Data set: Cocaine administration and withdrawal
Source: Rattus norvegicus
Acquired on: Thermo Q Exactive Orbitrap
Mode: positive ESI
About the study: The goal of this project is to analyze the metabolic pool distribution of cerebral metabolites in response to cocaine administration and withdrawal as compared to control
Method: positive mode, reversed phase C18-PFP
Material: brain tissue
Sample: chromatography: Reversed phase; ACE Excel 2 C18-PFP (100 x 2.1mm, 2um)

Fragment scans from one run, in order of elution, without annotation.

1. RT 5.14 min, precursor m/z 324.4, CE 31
strong (>30%): 306.3
medium (5-30%): 100.1 305.3 288.3 287.3 307.4 113.1 221.3 280.3 244.3 262.3 286.3 261.3 258.2
weak (<5%): 304.5 259.3 239.3 220.2

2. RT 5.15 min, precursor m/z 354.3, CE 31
strong (>30%): 174.8 103.1
medium (5-30%): 336.7

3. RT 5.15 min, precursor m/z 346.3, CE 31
strong (>30%): 329.1 328.3
medium (5-30%): 297.1 327.3 313.1 300.0 242.3 299.0 241.3 303.0 301.2 317.3 314.0 285.2 267.1 315.2 259.2 311.2

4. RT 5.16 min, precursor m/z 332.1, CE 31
strong (>30%): 297.2
medium (5-30%): 315.1 313.2
weak (<5%): 314.3

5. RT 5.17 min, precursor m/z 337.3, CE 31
strong (>30%): 319.2 263.2 305.2
medium (5-30%): 320.3 337.4 304.1 264.3 318.3 277.1 197.2 291.2 301.3 307.0 293.1 309.3 239.3 247.3 180.2

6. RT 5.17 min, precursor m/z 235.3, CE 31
strong (>30%): 179.1
medium (5-30%): 180.1

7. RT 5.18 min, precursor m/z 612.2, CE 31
strong (>30%): 595.2 594.3 356.1 565.3 593.3
medium (5-30%): 355.1 357.1 579.4 580.7 600.2 590.4 566.5 599.5 310.4 591.8 578.6 431.4 339.3

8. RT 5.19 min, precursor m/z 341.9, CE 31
strong (>30%): 309.1 323.2 324.4 325.2 310.2 281.3
medium (5-30%): 295.0 282.4 267.2 297.1 285.3 284.5 296.1 313.3 268.2 269.2 283.2 307.2

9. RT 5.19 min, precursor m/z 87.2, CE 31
strong (>30%): 55.1 69.1
medium (5-30%): 57.2

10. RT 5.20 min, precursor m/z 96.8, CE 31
strong (>30%): 69.1 55.1
medium (5-30%): 79.0 67.2

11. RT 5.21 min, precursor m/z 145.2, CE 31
strong (>30%): 85.1 127.1
medium (5-30%): 86.1 103.2

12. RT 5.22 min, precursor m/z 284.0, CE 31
strong (>30%): 265.1 251.1 267.2 266.1
medium (5-30%): 249.2 247.3 223.1 239.1 255.3 237.1 252.1 227.1 257.0 241.1 181.3 149.1 163.1 191.2

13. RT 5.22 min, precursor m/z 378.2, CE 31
strong (>30%): 361.0 288.9 145.0
medium (5-30%): 216.8 360.4
weak (<5%): 215.8

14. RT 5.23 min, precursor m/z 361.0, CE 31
strong (>30%): 361.3 333.1 343.3 315.1 329.1
medium (5-30%): 330.6 316.3 299.9 301.2 341.2 344.3 317.3 347.4 303.3 342.6 340.3 204.9 289.7

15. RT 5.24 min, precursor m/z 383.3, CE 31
strong (>30%): 364.8 383.3 350.9 365.6
medium (5-30%): 311.4 339.3 312.2 327.0 338.6 293.2 292.1 314.8 280.4 255.0 218.8 290.9 323.0 123.3

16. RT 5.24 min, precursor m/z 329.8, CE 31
strong (>30%): 287.0 301.0 285.0 310.8 273.2 255.2 299.1 203.1 297.2 215.2 283.0 266.5 244.2 303.0 265.2 319.3 286.0 298.1

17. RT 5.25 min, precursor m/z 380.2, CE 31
strong (>30%): 361.9
medium (5-30%): 290.0 144.9 289.1 363.0 216.8 146.0 217.7

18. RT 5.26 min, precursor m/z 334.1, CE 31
strong (>30%): 299.1
medium (5-30%): 317.1 315.1 301.2 303.2 316.2
weak (<5%): 289.1 305.2 334.2 273.3 275.2 291.3

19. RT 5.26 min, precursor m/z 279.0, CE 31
strong (>30%): 204.8
medium (5-30%): 149.1
weak (<5%): 219.2

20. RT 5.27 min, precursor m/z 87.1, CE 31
strong (>30%): 55.2 69.2
medium (5-30%): 57.2

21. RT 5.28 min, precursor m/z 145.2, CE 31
strong (>30%): 85.1 127.1
medium (5-30%): 86.1 103.1

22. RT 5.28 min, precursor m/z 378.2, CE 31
strong (>30%): 361.0 289.0
medium (5-30%): 145.0 360.3 216.2 217.0
weak (<5%): 288.3

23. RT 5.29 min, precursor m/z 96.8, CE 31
strong (>30%): 69.1 55.1
medium (5-30%): 79.3 67.4

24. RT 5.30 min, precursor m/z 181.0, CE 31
strong (>30%): 134.1 133.2
medium (5-30%): 135.1 116.1 163.1 132.3
weak (<5%): 162.0 149.0

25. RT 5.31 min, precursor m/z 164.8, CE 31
strong (>30%): 133.0
medium (5-30%): 132.0 134.0
weak (<5%): 147.1

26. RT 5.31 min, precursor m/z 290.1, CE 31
strong (>30%): 273.1
medium (5-30%): 272.3 271.2 257.0 260.9
weak (<5%): 247.2 229.0 215.0 233.2 226.8 243.1 275.0 189.2 281.5 244.2 245.1

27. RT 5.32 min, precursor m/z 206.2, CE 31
strong (>30%): 191.2

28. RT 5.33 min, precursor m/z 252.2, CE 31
strong (>30%): 223.0
medium (5-30%): 233.1 224.0 234.2 191.1
weak (<5%): 207.1 209.0 219.1 235.0 194.9 225.1

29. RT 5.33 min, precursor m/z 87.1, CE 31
strong (>30%): 55.1 69.1
medium (5-30%): 57.2

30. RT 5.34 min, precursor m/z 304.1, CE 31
strong (>30%): 286.9 285.1 286.2 271.1 257.1 273.1 275.1 272.1
medium (5-30%): 218.2 260.6 229.0 259.2 245.1 247.2 304.3 289.1 277.1 189.1

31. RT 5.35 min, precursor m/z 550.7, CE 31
strong (>30%): 550.7
medium (5-30%): 298.4
weak (<5%): 299.5 533.3 519.6 296.4

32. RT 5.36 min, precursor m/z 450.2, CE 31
strong (>30%): 432.9 289.0
medium (5-30%): 145.0 216.6 360.9
weak (<5%): 288.3

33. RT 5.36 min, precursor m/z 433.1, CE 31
strong (>30%): 373.0 401.2
medium (5-30%): 414.9 390.6 360.4 400.6 423.4 418.8 402.1 355.9 405.0 387.2 432.9 145.2 389.5 333.2 417.4 348.2

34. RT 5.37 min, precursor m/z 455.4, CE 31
strong (>30%): 455.7 436.7 238.2 383.1 291.9 437.7 310.1
medium (5-30%): 216.3

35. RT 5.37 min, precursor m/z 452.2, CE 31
strong (>30%): 434.0
medium (5-30%): 289.9 289.0 433.3 144.9 435.0 217.6 216.5 362.1
weak (<5%): 146.0

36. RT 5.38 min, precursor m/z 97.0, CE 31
strong (>30%): 55.1
medium (5-30%): 69.2 79.3

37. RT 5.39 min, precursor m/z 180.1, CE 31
strong (>30%): 134.1 133.1
medium (5-30%): 135.2 132.1 162.1 116.2 163.1 151.2 161.0 152.1

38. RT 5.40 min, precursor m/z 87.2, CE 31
strong (>30%): 55.2 69.1
medium (5-30%): 57.2

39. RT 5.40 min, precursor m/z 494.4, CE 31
strong (>30%): 476.3 184.1

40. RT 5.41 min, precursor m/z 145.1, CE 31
strong (>30%): 85.1 127.1
medium (5-30%): 86.1 103.0

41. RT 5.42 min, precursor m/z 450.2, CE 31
strong (>30%): 433.0 289.1
medium (5-30%): 144.9 432.3 216.7 361.0 288.4
weak (<5%): 215.9

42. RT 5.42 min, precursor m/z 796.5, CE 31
strong (>30%): 735.4 736.4
medium (5-30%): 737.5 749.4 510.5 526.4 652.9 777.6 763.4
weak (<5%): 787.1 492.3 702.2 778.9 744.3 762.7 770.2 760.4 732.3

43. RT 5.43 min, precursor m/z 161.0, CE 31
strong (>30%): 129.0
medium (5-30%): 143.1
weak (<5%): 128.2 118.1 142.1 117.1 114.1

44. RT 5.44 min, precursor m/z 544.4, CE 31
strong (>30%): 526.3
medium (5-30%): 184.0

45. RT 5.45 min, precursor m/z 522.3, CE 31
strong (>30%): 505.0 289.0
medium (5-30%): 216.7 361.0 288.4 433.1 503.5
weak (<5%): 360.3

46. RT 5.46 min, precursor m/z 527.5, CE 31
strong (>30%): 508.9 527.6
medium (5-30%): 509.6 510.2 481.3 338.5 482.3 327.2 502.5 356.1 254.1 430.1 292.7 405.0 217.1 309.7 280.0 290.5

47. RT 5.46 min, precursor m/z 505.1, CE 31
strong (>30%): 474.3 460.7 477.4 476.3 461.9 504.9 472.0 459.4 473.2 505.5 230.1 273.1 475.2 347.2 487.7 419.3 486.5 444.5

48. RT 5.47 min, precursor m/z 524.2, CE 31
strong (>30%): 506.0
medium (5-30%): 289.9 288.9 433.9 361.9 217.6 216.7 360.9
weak (<5%): 507.1

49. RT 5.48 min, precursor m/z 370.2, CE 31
strong (>30%): 353.3 311.1 337.1 243.1 351.4 352.4 338.5 261.3 313.4
medium (5-30%): 284.8 341.0 296.5 301.3 309.8 339.3 333.3 215.1 335.2

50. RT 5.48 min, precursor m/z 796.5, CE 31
strong (>30%): 735.3 736.5
medium (5-30%): 510.4 737.5 738.5 675.5 794.6 787.6 526.4 786.7
weak (<5%): 761.5 721.0 781.1 494.4 671.1 613.6 498.4 512.5

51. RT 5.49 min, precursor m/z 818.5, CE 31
strong (>30%): 759.5

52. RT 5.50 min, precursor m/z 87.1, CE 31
strong (>30%): 55.1 69.1
medium (5-30%): 57.2

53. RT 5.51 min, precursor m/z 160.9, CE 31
strong (>30%): 129.0
medium (5-30%): 143.1 128.0
weak (<5%): 117.1 133.1 118.1 142.1

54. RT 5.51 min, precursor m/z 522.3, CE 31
strong (>30%): 505.1 184.1 504.4 289.1
medium (5-30%): 432.9 216.8 288.3 361.1
weak (<5%): 360.4 216.0 489.2

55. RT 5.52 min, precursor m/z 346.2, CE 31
strong (>30%): 329.1
medium (5-30%): 311.3 313.0
weak (<5%): 285.0

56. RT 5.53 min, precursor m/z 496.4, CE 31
strong (>30%): 478.4 184.2
medium (5-30%): 479.3

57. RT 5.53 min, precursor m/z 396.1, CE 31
strong (>30%): 379.3 377.3 363.2 153.1 324.3 264.6 287.2 323.4 135.1 134.2 378.3
medium (5-30%): 364.4 251.3 277.3 365.3 352.8 283.2 310.5

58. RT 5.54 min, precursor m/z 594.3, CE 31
strong (>30%): 577.1 288.9
medium (5-30%): 360.9 432.5 504.9 576.4 216.8 433.2

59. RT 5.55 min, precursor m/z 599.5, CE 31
strong (>30%): 581.1 599.6 582.2
medium (5-30%): 290.9 527.6 292.1 567.1 509.0 563.2 363.8 436.9 569.2 549.5 513.6 550.3 449.2 289.7 548.7

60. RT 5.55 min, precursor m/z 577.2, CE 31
strong (>30%): 558.9 544.5 520.3 517.1 545.6 530.1 526.7
medium (5-30%): 563.5 489.5 534.9 473.2 560.0 554.7 516.1 546.7 425.5 557.5 569.9
